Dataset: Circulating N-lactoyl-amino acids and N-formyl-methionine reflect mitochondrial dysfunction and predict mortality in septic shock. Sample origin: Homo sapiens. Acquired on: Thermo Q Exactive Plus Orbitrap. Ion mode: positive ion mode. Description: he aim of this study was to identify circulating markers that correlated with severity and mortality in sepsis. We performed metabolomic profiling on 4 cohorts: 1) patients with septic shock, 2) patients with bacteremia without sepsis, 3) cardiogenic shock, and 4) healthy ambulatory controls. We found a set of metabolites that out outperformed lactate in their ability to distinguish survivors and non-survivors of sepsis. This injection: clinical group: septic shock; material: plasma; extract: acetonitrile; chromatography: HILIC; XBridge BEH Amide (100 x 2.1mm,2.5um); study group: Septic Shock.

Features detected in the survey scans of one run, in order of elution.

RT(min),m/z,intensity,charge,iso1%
5.21,254.089,1.6e5,-,-
5.21,188.092,1.6e5,-,-
5.21,281.113,1.6e5,-,-
5.21,180.069,1.6e5,-,-
5.21,246.170,1.6e5,-,-
5.21,519.101,1.5e5,-,-
5.21,264.138,1.1e5,-,-
5.21,203.031,9.9e4,-,-
5.21,203.087,7.9e4,-,-
5.21,203.021,7.1e4,-,-
5.21,89.035,6.8e4,-,-
5.21,261.011,6.5e4,-,-
5.21,209.092,6.0e4,-,-
5.21,238.069,5.8e4,-,-
5.21,346.020,5.6e4,-,-
5.21,228.232,4.8e4,-,-
5.23,80.050,7.2e5,-,-
5.23,402.054,6.6e5,1,13
5.23,201.031,6.6e5,-,-
5.23,120.066,5.8e5,-,-
5.23,574.084,2.4e5,-,-
5.23,74.060,2.3e5,-,-
5.23,285.116,2.1e5,-,-
5.23,409.112,1.5e5,-,-
5.23,111.020,1.0e5,-,-
5.23,187.079,1.0e5,-,-
5.23,302.094,9.6e4,-,-
5.23,88.039,8.9e4,-,-
5.23,197.053,8.7e4,-,-
5.23,525.121,7.8e4,-,-
5.23,142.086,6.8e4,-,-
5.23,118.050,5.5e4,-,-
5.23,112.051,3.8e4,-,-
5.25,80.948,5.2e5,-,-
5.25,203.040,2.7e5,-,-
5.25,85.040,2.1e5,-,-
5.25,146.092,2.0e5,-,-
5.25,191.103,1.9e5,-,-
5.25,226.071,1.6e5,-,-
5.25,343.064,1.4e5,-,-
5.25,276.070,7.8e4,-,-
5.25,163.110,7.8e4,-,-
5.25,199.181,4.8e4,-,-
5.25,385.120,4.0e4,-,-
5.27,372.136,7.0e5,-,-
5.27,128.071,6.4e5,-,-
5.27,127.050,4.6e5,-,-
5.27,268.052,4.3e5,-,-
5.27,413.142,3.4e5,-,-
5.27,164.092,2.9e5,-,-
5.27,132.077,2.6e5,-,-
5.27,190.107,1.7e5,-,-
5.27,210.073,1.0e5,-,-
5.27,208.118,9.1e4,-,-
5.27,168.063,8.7e4,-,-
5.27,133.097,7.2e4,-,-
5.27,402.146,6.7e4,-,-
5.27,89.071,5.8e4,-,-
5.27,360.127,5.7e4,-,-
5.27,155.070,4.1e4,-,-
5.27,93.022,4.1e4,-,-
5.27,502.201,2.8e4,-,-
5.29,263.074,9.8e5,1,10
5.29,205.118,4.4e5,-,-
5.29,156.077,3.8e5,-,-
5.29,100.076,3.0e5,-,-
5.29,248.976,2.7e5,-,-
5.29,396.126,2.6e5,-,-
5.29,334.139,2.6e5,-,-
5.29,403.142,2.5e5,-,-
5.29,291.106,2.5e5,-,-
5.29,261.088,2.4e5,-,-
5.29,430.162,1.9e5,-,-
5.29,147.113,1.9e5,-,-
5.29,313.046,1.9e5,-,-
5.29,215.139,1.6e5,-,-
5.29,182.092,1.5e5,-,-
5.29,375.261,1.4e5,2,65
5.29,306.030,1.2e5,-,-
5.29,288.087,1.2e5,-,-
5.29,110.071,1.0e5,-,-
5.29,175.119,6.6e4,-,-
5.29,122.071,5.9e4,-,-
5.29,227.139,5.6e4,-,-
5.29,192.102,5.5e4,-,-
5.29,242.158,3.2e4,-,-
5.29,153.066,2.9e4,-,-
5.31,212.999,7.5e5,-,-
5.31,307.026,4.5e5,-,-
5.31,88.076,4.4e5,-,-
5.31,381.028,4.0e5,-,-
5.31,396.039,3.1e5,-,-
5.31,403.010,3.1e5,-,-
5.31,346.222,2.7e5,-,-
5.31,407.076,1.7e5,-,-
5.31,413.096,1.6e5,-,-
5.31,224.095,1.3e5,-,-
5.31,170.092,1.0e5,-,-
5.31,349.073,9.9e4,-,-
5.31,245.161,9.2e4,-,-
5.31,98.071,8.2e4,-,-
5.31,139.098,7.5e4,-,-
5.31,250.973,6.4e4,-,-
5.31,228.973,6.3e4,-,-
5.31,254.026,6.0e4,-,-
5.31,111.092,5.5e4,-,-
5.31,281.030,5.4e4,-,-
5.31,208.100,4.4e4,-,-
5.31,393.106,4.3e4,-,-
5.31,230.140,4.2e4,-,-
5.33,295.129,7.9e5,-,-
5.33,202.069,7.2e5,-,-
5.33,270.958,2.1e5,-,-
5.33,208.088,1.5e5,-,-
5.33,263.056,1.3e5,-,-
5.33,388.074,1.3e5,-,-
5.33,180.049,1.1e5,-,-
5.33,289.071,1.1e5,-,-
5.33,439.180,1.1e5,-,-
5.33,169.058,1.0e5,-,-
5.33,234.981,9.2e4,-,-
5.33,330.098,9.2e4,-,-
5.33,432.064,8.3e4,-,-
5.33,272.955,7.3e4,-,-
5.33,261.077,6.8e4,-,-
5.33,457.161,6.7e4,-,-
5.33,97.040,6.7e4,-,-
5.33,393.062,6.7e4,-,-
5.33,73.076,5.6e4,-,-
5.33,190.119,5.4e4,-,-
5.33,130.159,5.0e4,-,-
5.33,275.081,4.6e4,-,-
5.33,291.087,4.4e4,-,-
5.33,139.049,4.3e4,-,-
5.33,225.207,4.2e4,-,-
5.33,126.066,4.1e4,-,-
5.33,116.082,4.0e4,-,-
5.33,132.115,3.9e4,-,-
5.33,110.060,3.5e4,-,-
5.35,161.092,7.6e5,-,-
5.35,277.089,7.5e5,-,-
5.35,74.096,6.8e5,1,5
5.35,119.073,6.6e5,-,-
5.35,230.186,5.9e5,1,12
5.35,117.066,5.8e5,-,-
5.35,93.065,5.6e5,-,-
5.35,194.118,5.5e5,1,12
5.35,75.055,2.6e5,-,-
5.35,413.083,2.5e5,-,-
5.35,170.025,2.2e5,-,-
5.35,419.103,1.9e5,-,-
5.35,306.155,1.8e5,-,-
5.35,104.992,1.6e5,-,-
5.35,125.071,1.6e5,-,-
5.35,344.207,1.1e5,-,-
5.35,123.078,1.1e5,-,-
5.35,107.967,1.0e5,-,-
5.35,572.236,6.5e4,-,-
5.35,315.087,5.9e4,-,-
5.35,187.144,5.4e4,-,-
5.35,76.076,5.2e4,-,-
5.35,259.061,5.1e4,-,-
5.35,88.022,4.9e4,-,-
5.35,120.011,4.2e4,-,-
5.35,101.035,3.8e4,-,-
5.35,344.113,3.6e4,-,-
5.35,127.087,3.3e4,-,-
5.37,128.954,6.9e5,-,-
5.37,159.076,3.3e5,-,-
5.37,86.060,3.0e5,-,-
5.37,160.097,2.7e5,-,-
5.37,293.063,2.2e5,-,-
5.37,96.922,1.3e5,-,-
5.37,200.128,9.8e4,-,-
5.37,279.048,7.9e4,-,-
5.37,249.037,5.3e4,-,-
5.39,143.082,8.4e5,-,-
5.39,160.108,8.1e5,-,-
5.39,273.108,5.7e5,-,-
5.39,144.928,4.6e5,-,-
5.39,218.043,2.3e5,-,-
5.39,227.045,1.2e5,-,-
5.39,224.043,1.1e5,-,-
5.39,117.102,1.0e5,-,-
5.41,283.063,7.4e5,-,-
5.41,185.999,1.7e5,-,-
5.41,176.128,1.6e5,-,-
5.43,476.744,2.3e5,-,-
5.45,184.073,6.7e5,-,-
5.45,256.982,6.0e5,-,-
5.45,136.932,5.8e5,-,-
5.45,200.068,5.4e5,-,-
5.45,182.058,3.5e5,-,-
5.45,412.764,3.5e5,-,-
5.45,263.002,3.1e5,-,-
5.45,169.961,2.1e5,-,-
5.45,232.074,1.9e5,-,-
5.45,375.098,1.8e5,-,-
5.45,179.982,1.8e5,-,-
5.45,572.741,1.5e5,-,-
5.45,634.739,1.3e5,-,-
5.45,124.923,1.3e5,-,-
5.45,476.763,1.2e5,-,-
5.45,314.845,1.1e5,-,-
5.45,304.061,9.4e4,-,-
5.45,334.815,8.0e4,-,-
5.47,472.785,8.9e5,-,-
5.47,138.920,8.9e5,-,-
5.47,122.925,8.8e5,-,-
5.47,414.897,8.7e5,-,-
5.47,318.879,8.2e5,-,-
5.47,630.782,6.9e5,-,-
5.47,276.850,6.1e5,-,-
5.47,822.779,6.0e5,-,-
5.47,220.902,5.8e5,-,-
5.47,194.905,5.4e5,-,-
5.47,532.806,5.0e5,-,-
5.47,166.951,4.9e5,-,-
5.47,512.874,4.7e5,-,-
5.47,668.736,4.6e5,-,-
5.47,112.896,4.4e5,-,-
5.47,474.784,4.3e5,-,-
5.47,488.836,4.2e5,-,-
5.47,376.806,4.0e5,-,-
5.47,428.795,3.9e5,-,-
5.47,632.782,3.8e5,-,-
5.47,766.715,3.4e5,-,-
5.47,570.762,3.4e5,-,-
5.47,336.853,3.4e5,-,-
5.47,608.718,3.3e5,-,-
5.47,121.923,3.3e5,-,-
5.47,84.911,3.3e5,-,-
5.47,220.942,3.1e5,-,-
5.47,474.765,3.0e5,-,-
5.47,804.671,2.9e5,-,-
5.47,356.855,2.7e5,-,-
5.47,586.812,2.6e5,-,-
5.47,572.761,2.5e5,-,-
5.47,214.084,2.5e5,-,-
5.47,416.895,2.4e5,-,-
5.47,610.850,2.4e5,-,-
5.47,534.786,2.4e5,-,-
5.47,632.759,2.3e5,-,-
5.47,526.772,2.2e5,-,-
5.47,513.053,2.2e5,-,-
5.47,624.750,2.2e5,-,-
5.47,534.805,2.1e5,-,-
5.47,670.739,2.1e5,-,-
5.47,320.877,2.1e5,-,-
5.47,670.717,2.1e5,-,-
5.47,79.990,1.9e5,-,-
5.47,416.855,1.9e5,-,-
5.47,454.832,1.8e5,-,-
5.47,236.903,1.8e5,-,-
5.47,267.111,1.7e5,-,-
5.47,414.762,1.5e5,-,-
5.47,806.670,1.5e5,-,-
5.47,514.873,1.4e5,-,-
5.47,434.829,1.4e5,-,-
5.47,86.909,1.3e5,-,-
5.47,123.920,1.2e5,-,-
5.47,276.908,1.1e5,-,-
5.49,532.845,7.9e5,-,-
5.49,434.867,7.5e5,-,-
5.49,630.803,6.9e5,-,-
5.49,862.714,6.2e5,-,-
5.49,630.823,5.3e5,-,-
5.49,584.815,5.1e5,-,-
5.49,388.860,4.9e5,-,-
5.49,864.712,4.7e5,-,-
5.49,77.927,4.5e5,-,-
5.49,824.778,4.3e5,-,-
5.49,294.880,4.0e5,-,-
5.49,230.079,3.8e5,-,-
5.49,376.825,3.6e5,-,-
5.49,960.691,3.4e5,-,-
5.49,432.851,3.1e5,-,-
5.49,474.803,2.7e5,-,-
5.49,109.917,2.7e5,-,-
5.49,670.758,2.0e5,-,-
5.49,728.800,1.9e5,-,-
5.49,390.858,1.8e5,-,-
5.49,902.650,1.8e5,-,-
5.49,355.012,1.7e5,-,-
5.49,265.036,1.6e5,-,-
5.49,634.761,1.4e5,-,-
5.49,178.865,1.3e5,-,-
5.49,83.222,1.2e5,-,-
5.49,308.850,1.2e5,-,-
5.49,572.780,1.2e5,-,-
5.49,434.849,1.2e5,-,-
5.49,338.851,1.1e5,-,-
5.49,315.879,1.1e5,-,-
5.49,392.968,1.0e5,-,-
5.49,79.925,9.9e4,-,-
5.49,632.802,9.6e4,-,-
5.51,655.852,8.8e5,-,-
5.51,207.978,8.5e5,-,-
5.51,660.863,7.9e5,-,-
5.51,657.852,4.1e5,-,-
5.51,758.839,2.0e5,-,-
5.51,753.828,1.8e5,-,-
5.51,662.862,1.7e5,-,-
5.51,137.818,1.3e5,-,-
5.51,136.071,1.3e5,-,-
5.53,592.921,9.8e5,-,-
5.53,491.934,9.3e5,-,-
5.53,589.911,9.3e5,-,-
5.53,398.965,8.4e5,-,-
5.53,292.970,7.9e5,-,-
5.53,395.955,7.2e5,-,-
5.53,324.918,6.6e5,-,-
5.53,401.856,6.1e5,-,-
5.53,621.948,5.9e5,-,-
5.53,221.933,5.7e5,-,-
5.53,689.889,4.6e5,-,-
5.53,461.896,4.3e5,-,-
5.53,406.864,4.3e5,-,-
5.53,591.910,4.3e5,-,-
5.53,594.920,4.3e5,-,-
5.53,756.839,3.7e5,-,-
5.53,136.994,3.6e5,-,-
5.53,562.863,3.5e5,-,-
5.53,698.797,3.4e5,-,-
5.53,303.879,3.2e5,-,-
5.53,600.819,3.1e5,-,-
5.53,420.897,3.0e5,-,-
5.53,172.973,2.9e5,-,-
5.53,406.845,2.8e5,-,-
5.53,796.773,2.7e5,-,-
5.53,499.833,2.5e5,-,-
5.53,348.957,2.3e5,-,-
5.53,559.853,2.3e5,-,-
5.53,363.901,2.2e5,-,-
5.53,403.853,2.1e5,-,-
5.53,362.855,2.1e5,-,-
5.53,169.974,2.0e5,-,-
5.53,294.968,1.8e5,-,-
5.53,700.795,1.7e5,-,-
5.53,223.931,1.6e5,-,-
5.53,854.814,1.5e5,-,-
5.53,564.881,1.4e5,-,-
5.53,365.917,1.2e5,-,-
5.53,793.763,1.1e5,-,-
5.53,597.809,1.0e5,-,-
5.53,96.934,8.0e4,-,-
5.53,94.961,6.6e4,-,-
5.53,94.898,6.0e4,-,-
5.54,319.910,9.6e5,-,-
5.54,494.944,8.9e5,-,-
5.54,300.989,7.8e5,-,-
5.54,297.978,7.2e5,-,-
5.54,306.889,6.3e5,-,-
5.54,366.911,5.9e5,-,-
5.54,390.947,5.8e5,-,-
5.54,502.843,5.5e5,-,-
5.54,722.935,5.2e5,-,-
5.54,226.941,3.7e5,-,-
5.54,176.882,3.6e5,-,-
5.54,136.888,3.2e5,-,-
5.54,321.908,2.9e5,-,-
5.54,368.926,2.9e5,-,-
5.54,464.887,2.5e5,-,-
5.54,308.887,2.3e5,-,-
5.54,518.874,2.3e5,-,-
5.54,504.841,2.3e5,-,-
5.54,153.003,2.2e5,-,-
5.54,504.822,2.0e5,-,-
5.54,662.817,1.9e5,-,-
5.54,657.829,1.5e5,-,-
5.54,134.091,1.4e5,-,-
5.54,250.980,1.3e5,-,-
5.54,403.835,1.2e5,-,-
5.54,466.867,9.7e4,-,-
5.54,176.955,9.1e4,-,-
5.54,121.916,8.9e4,-,-
5.54,94.925,8.8e4,-,-
5.54,182.888,6.2e4,-,-
5.56,175.050,7.5e5,-,-
5.56,245.944,5.5e5,-,-
5.56,307.964,5.3e5,-,-
5.56,334.992,5.1e5,-,-
5.56,341.021,4.5e5,-,-
5.56,94.926,2.5e5,-,-
5.56,98.926,2.1e5,-,-
5.56,140.918,1.5e5,-,-
5.56,114.893,1.4e5,-,-
5.56,133.074,1.4e5,-,-
5.56,444.800,9.8e4,-,-
5.56,634.784,9.2e4,-,-
5.58,213.006,9.7e5,-,-
5.58,308.984,9.6e5,-,-
5.58,403.943,7.4e5,-,-
5.58,155.041,6.0e5,-,-
5.58,246.004,4.4e5,-,-
5.60,182.058,4.2e5,-,-
5.60,234.840,2.5e5,-,-
5.60,634.740,1.5e5,-,-
5.60,203.139,1.3e5,-,-
5.62,405.079,8.9e5,-,-
